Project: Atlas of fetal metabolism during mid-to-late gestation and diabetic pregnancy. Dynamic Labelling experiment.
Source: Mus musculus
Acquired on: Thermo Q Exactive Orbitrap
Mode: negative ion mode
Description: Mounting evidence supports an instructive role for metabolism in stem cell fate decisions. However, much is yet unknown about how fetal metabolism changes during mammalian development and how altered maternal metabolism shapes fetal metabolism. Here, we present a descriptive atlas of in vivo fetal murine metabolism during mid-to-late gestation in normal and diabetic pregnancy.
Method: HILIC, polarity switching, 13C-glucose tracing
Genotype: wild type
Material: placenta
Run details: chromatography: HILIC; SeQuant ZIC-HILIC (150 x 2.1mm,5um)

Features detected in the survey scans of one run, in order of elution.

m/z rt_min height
152.0218 5.54 1.4e5
172.0227 5.54 8.0e4
225.0982 5.54 7.6e4
443.1228 5.54 5.3e4
455.0834 5.54 5.1e4
133.0142 5.54 4.6e4
233.0768 5.54 4.6e4
166.0604 5.54 3.8e4
148.0616 5.54 3.7e4
247.0925 5.54 3.5e4
418.1823 5.54 2.7e4
249.0542 5.54 2.7e4
290.0285 5.54 2.6e4
361.1291 5.54 2.5e4
250.0359 5.54 1.7e4
379.9079 5.54 1.4e4
469.0108 5.54 1.4e4
99.0186 5.54 1.3e4
271.2271 5.54 1.2e4
169.0521 5.54 1.1e4
214.0823 5.59 1.5e5
128.0703 5.59 1.3e5
280.9022 5.59 7.8e4
143.0448 5.59 7.3e4
298.9126 5.59 6.6e4
257.9239 5.59 5.9e4
81.0444 5.59 5.2e4
470.0072 5.59 4.9e4
225.0540 5.59 4.3e4
176.0552 5.59 4.1e4
181.0355 5.59 4.0e4
320.8945 5.59 3.6e4
249.0066 5.59 3.3e4
190.0708 5.59 3.0e4
440.8710 5.59 2.7e4
491.9892 5.59 2.7e4
380.9042 5.59 2.4e4
157.0968 5.59 2.1e4
260.9173 5.59 2.0e4
105.9345 5.59 2.0e4
297.9164 5.59 1.9e4
290.0363 5.59 1.9e4
141.0014 5.59 1.7e4
160.0601 5.59 1.7e4
357.8830 5.59 1.3e4
118.0033 5.59 1.2e4
196.0967 5.59 1.2e4
194.1174 5.59 1.2e4
258.9202 5.65 2.2e5
206.0456 5.65 1.4e5
189.0029 5.65 1.4e5
215.0461 5.65 1.3e5
290.0875 5.65 8.2e4
194.0672 5.65 6.2e4
286.1877 5.65 3.9e4
214.1074 5.65 3.9e4
289.0855 5.65 3.3e4
167.0525 5.65 2.9e4
171.0398 5.65 2.7e4
387.9966 5.65 2.1e4
396.8638 5.65 2.1e4
279.9058 5.65 2.0e4
395.0890 5.65 1.8e4
380.8610 5.65 1.8e4
174.1122 5.65 1.7e4
281.9018 5.65 1.6e4
217.0707 5.65 1.5e4
250.9467 5.65 1.5e4
224.0918 5.65 1.1e4
187.0964 5.70 1.6e5
192.0865 5.70 1.4e5
207.0498 5.70 1.3e5
336.8974 5.70 1.0e5
377.1409 5.70 9.5e4
276.9308 5.70 8.0e4
338.1083 5.70 7.5e4
355.0968 5.70 7.2e4
258.1815 5.70 5.8e4
358.8792 5.70 4.2e4
279.0978 5.70 3.9e4
194.9387 5.70 3.6e4
122.9662 5.70 3.6e4
312.0105 5.70 3.6e4
259.9199 5.70 3.6e4
179.0338 5.70 3.5e4
166.0461 5.70 3.3e4
328.9240 5.70 3.0e4
166.0473 5.70 2.8e4
335.9010 5.70 2.8e4
343.0621 5.70 2.7e4
140.9768 5.70 2.4e4
134.9717 5.70 2.3e4
188.9382 5.70 2.1e4
228.9308 5.70 2.1e4
204.9121 5.70 1.9e4
127.0023 5.70 1.9e4
292.8907 5.70 1.8e4
125.0958 5.70 1.8e4
302.9271 5.70 1.6e4
152.0009 5.75 2.5e4
202.0711 5.75 2.1e4
272.0180 5.75 2.0e4
350.0840 5.75 1.8e4
141.0543 5.75 1.3e4
433.1926 5.81 1.4e5
208.9919 5.81 1.1e5
286.9695 5.81 7.2e4
325.1430 5.81 4.7e4
322.0956 5.81 3.3e4
392.1666 5.81 3.2e4
240.0538 5.81 2.9e4
125.8989 5.81 2.4e4
272.8824 5.81 2.3e4
306.0756 5.81 1.7e4
224.0819 5.81 1.4e4
216.0979 5.87 2.3e5
304.0655 5.87 1.8e5
149.0441 5.87 1.5e5
376.1172 5.87 1.2e5
194.9047 5.87 1.0e5
493.1706 5.87 9.9e4
265.0729 5.87 9.1e4
302.0540 5.87 5.9e4
464.0338 5.87 4.0e4
340.0418 5.87 4.0e4
311.1142 5.87 3.9e4
224.0118 5.87 3.7e4
254.0147 5.87 3.4e4
344.0572 5.87 3.4e4
283.0805 5.87 3.2e4
471.1263 5.87 3.2e4
232.0638 5.87 2.5e4
134.8932 5.87 2.4e4
133.9904 5.87 1.5e4
168.0765 5.92 2.1e5
206.0659 5.92 1.2e5
333.0113 5.92 6.9e4
178.0708 5.92 6.9e4
200.0223 5.92 5.9e4
227.1026 5.92 4.0e4
211.0826 5.92 3.6e4
318.0600 5.92 3.5e4
114.0581 5.92 2.5e4
209.0895 5.92 2.2e4
177.0392 5.92 2.0e4
342.0393 5.92 1.8e4
288.9084 5.92 1.6e4
196.0274 5.97 2.5e5
208.9335 5.97 1.4e5
232.9237 5.97 1.2e5
242.0401 5.97 8.5e4
196.0638 5.97 8.0e4
248.0532 5.97 5.1e4
406.9010 5.97 4.5e4
286.9111 5.97 3.7e4
278.0874 5.97 3.5e4
302.1349 5.97 2.8e4
215.1026 5.97 2.3e4
233.9232 5.97 2.0e4
461.1584 5.97 1.9e4
417.1789 5.97 1.8e4
127.8959 5.97 1.2e4
354.0307 6.02 2.4e5
131.0448 6.02 2.3e5
246.0563 6.02 1.4e5
238.0243 6.02 1.4e5
163.0387 6.02 1.3e5
336.0319 6.02 1.2e5
369.1089 6.02 9.2e4
391.5701 6.02 8.5e4
210.9305 6.02 6.4e4
171.0761 6.02 5.6e4
119.0488 6.02 5.2e4
342.1330 6.02 3.7e4
161.0554 6.02 3.0e4
172.9913 6.02 2.4e4
168.0123 6.02 2.2e4
181.0610 6.02 2.1e4
228.0081 6.02 2.1e4
245.0422 6.08 2.1e5
205.0818 6.08 2.1e5
239.0026 6.08 2.0e5
124.0059 6.08 1.3e5
256.0585 6.08 1.1e5
217.1182 6.08 5.6e4
144.0652 6.08 4.7e4
258.0554 6.08 4.0e4
137.9852 6.08 3.7e4
120.0651 6.08 2.8e4
282.1198 6.08 2.6e4
141.0655 6.13 2.3e5
290.0672 6.13 1.0e5
246.1087 6.13 7.7e4
209.0655 6.13 5.6e4
216.0867 6.13 5.1e4
94.9761 6.13 1.7e4
159.0761 6.18 2.3e5
327.1585 6.18 1.7e5
141.0155 6.18 1.5e5
181.0469 6.18 1.4e5
132.0288 6.18 1.0e5
277.0856 6.18 8.8e4
312.1113 6.18 6.9e4
185.0055 6.18 6.4e4
172.0965 6.18 5.8e4
101.0191 6.18 4.7e4
97.0258 6.18 4.0e4
649.3679 6.18 3.0e4
708.3522 6.18 2.6e4
242.1136 6.18 2.3e4
108.0203 6.18 1.9e4
705.4118 6.24 2.4e5
130.0496 6.24 1.8e5
118.0495 6.24 1.3e5
116.0339 6.24 1.3e5
745.4429 6.24 1.2e5
204.0866 6.24 1.2e5
866.5158 6.24 1.0e5
349.1604 6.24 8.5e4
190.0709 6.24 8.2e4
383.2023 6.24 7.8e4
343.1134 6.24 7.0e4
132.0652 6.24 6.9e4
282.0326 6.24 4.7e4
201.0869 6.24 4.6e4
256.0852 6.24 3.6e4
258.1338 6.24 3.0e4
183.0262 6.24 3.0e4
125.8991 6.24 2.8e4
205.0708 6.24 2.4e4
162.0394 6.24 2.1e4
96.9834 6.24 1.9e4
192.1016 6.24 1.8e4
182.9873 6.24 1.6e4
292.1911 6.24 1.6e4
283.0290 6.28 2.1e5
206.1023 6.28 2.0e5
145.0605 6.28 1.6e5
703.4328 6.28 1.5e5
582.3587 6.28 1.5e5
241.0933 6.28 1.5e5
202.0822 6.28 1.5e5
260.1495 6.28 1.4e5
124.9866 6.28 1.1e5
864.5371 6.28 1.1e5
206.0295 6.28 1.0e5
160.0601 6.28 9.8e4
421.2544 6.28 9.2e4
743.4636 6.28 7.9e4
154.0608 6.28 6.7e4
528.3118 6.28 6.4e4
101.0263 6.28 5.7e4
381.2230 6.28 5.6e4
88.0026 6.28 5.5e4
701.4540 6.28 5.4e4
290.0875 6.28 4.9e4
378.1031 6.28 4.4e4
862.5585 6.28 4.3e4
341.1455 6.28 4.1e4
175.0599 6.28 3.3e4
316.0792 6.28 3.2e4
689.4173 6.28 3.0e4
367.1041 6.28 2.6e4
262.1437 6.28 2.5e4
77.9682 6.28 2.1e4
130.0131 6.28 2.0e4
110.0709 6.28 2.0e4
666.3413 6.28 1.9e4
155.0812 6.28 1.9e4
185.0444 6.28 1.7e4
237.0905 6.28 1.6e4
384.1631 6.28 1.6e4
236.1238 6.28 1.3e4
128.0703 6.33 2.0e5
243.0612 6.33 1.1e5
131.0812 6.33 9.5e4
540.3484 6.33 8.5e4
100.0390 6.33 6.9e4
240.0230 6.33 6.7e4
253.0920 6.33 5.3e4
201.1234 6.33 4.8e4
252.9344 6.33 4.0e4
211.0383 6.33 3.7e4
247.0926 6.33 2.9e4
252.0651 6.33 2.8e4
158.1252 6.33 2.8e4
91.0287 6.33 2.7e4
178.8141 6.33 2.4e4
148.0502 6.33 2.4e4
141.0543 6.33 1.3e4
198.0704 6.38 7.9e4
272.0534 6.38 4.3e4
518.2835 6.38 3.6e4
228.0690 6.38 1.5e4
270.9452 6.43 1.8e5
272.9432 6.43 1.8e5
245.1133 6.43 1.4e5
323.0779 6.43 1.4e5
135.0435 6.43 8.3e4
94.9916 6.43 3.5e4
192.9873 6.48 2.6e5
124.0138 6.48 2.4e5
359.0469 6.48 1.9e5
327.0560 6.48 1.8e5
383.1132 6.48 1.0e5
191.0547 6.48 7.0e4
166.0120 6.48 4.7e4
244.1656 6.48 3.6e4
221.0807 6.48 1.8e4
117.0543 6.48 1.7e4
149.0594 6.48 1.6e4
135.0228 6.53 2.6e5
149.0441 6.53 2.3e5
334.9905 6.53 2.1e5
132.8664 6.53 1.7e5
135.0328 6.53 1.4e5
324.0979 6.53 1.2e5
315.9834 6.53 1.0e5
134.8635 6.53 9.9e4
135.0222 6.53 9.1e4
298.0228 6.53 9.0e4
136.8618 6.53 5.4e4
72.9917 6.53 4.8e4
353.0884 6.53 4.4e4
152.9944 6.53 4.3e4
234.0610 6.53 4.2e4
135.0368 6.53 3.9e4
183.1014 6.53 1.8e4
96.9684 6.59 2.6e5
294.9924 6.59 2.4e5
97.0029 6.59 2.4e5
257.9238 6.59 2.2e5
190.0345 6.59 2.2e5
336.8974 6.59 1.7e5
112.9866 6.59 1.6e5
259.9200 6.59 1.6e5
418.1110 6.59 1.5e5
114.0183 6.59 1.5e5
275.9344 6.59 1.4e5
178.0707 6.59 1.4e5
228.0079 6.59 1.4e5
288.9082 6.59 1.3e5
102.0183 6.59 1.3e5
96.9207 6.59 1.2e5
372.9695 6.59 1.2e5
161.0554 6.59 1.1e5
173.0806 6.59 1.1e5
406.9010 6.59 1.0e5
417.1785 6.59 9.8e4
363.0216 6.59 9.2e4
232.0929 6.59 9.2e4
260.9172 6.59 9.0e4
145.0492 6.59 8.5e4
197.9566 6.59 8.1e4
142.0495 6.59 7.4e4
233.9232 6.59 7.0e4
187.0964 6.59 6.3e4
380.9044 6.59 6.2e4
234.9206 6.59 6.2e4
131.0449 6.59 6.1e4
293.9964 6.59 6.0e4
440.8712 6.59 5.2e4
130.0132 6.59 5.1e4
197.0921 6.59 5.0e4
335.9012 6.59 4.5e4
268.1046 6.59 4.0e4
144.0287 6.59 3.8e4
429.1247 6.59 3.6e4
242.1024 6.59 2.6e4
281.1499 6.59 2.3e4
275.0530 6.64 2.0e5
136.8902 6.64 8.7e4
214.9944 6.64 7.3e4
390.9802 6.64 7.2e4
224.0118 6.70 7.2e4
328.9240 6.70 4.5e4
196.0386 6.70 4.3e4
250.9468 6.70 2.2e4
154.9460 6.76 2.1e5
173.9562 6.76 2.9e4
166.0605 6.76 2.8e4
264.0151 6.81 2.1e5
320.0911 6.81 1.2e5
185.0113 6.81 9.8e4
330.0599 6.81 5.9e4
343.0498 6.81 4.7e4
239.0763 6.87 2.3e5
72.0077 6.87 2.2e5
310.0772 6.87 2.1e5
189.0029 6.87 1.9e5
329.1378 6.87 1.7e5
189.0869 6.87 1.7e5
194.9047 6.87 1.6e5
191.0662 6.87 1.6e5
300.0011 6.87 1.4e5
307.0938 6.87 1.3e5
306.0994 6.87 1.3e5
158.0419 6.87 1.2e5
236.0767 6.87 1.1e5
274.1764 6.87 9.9e4
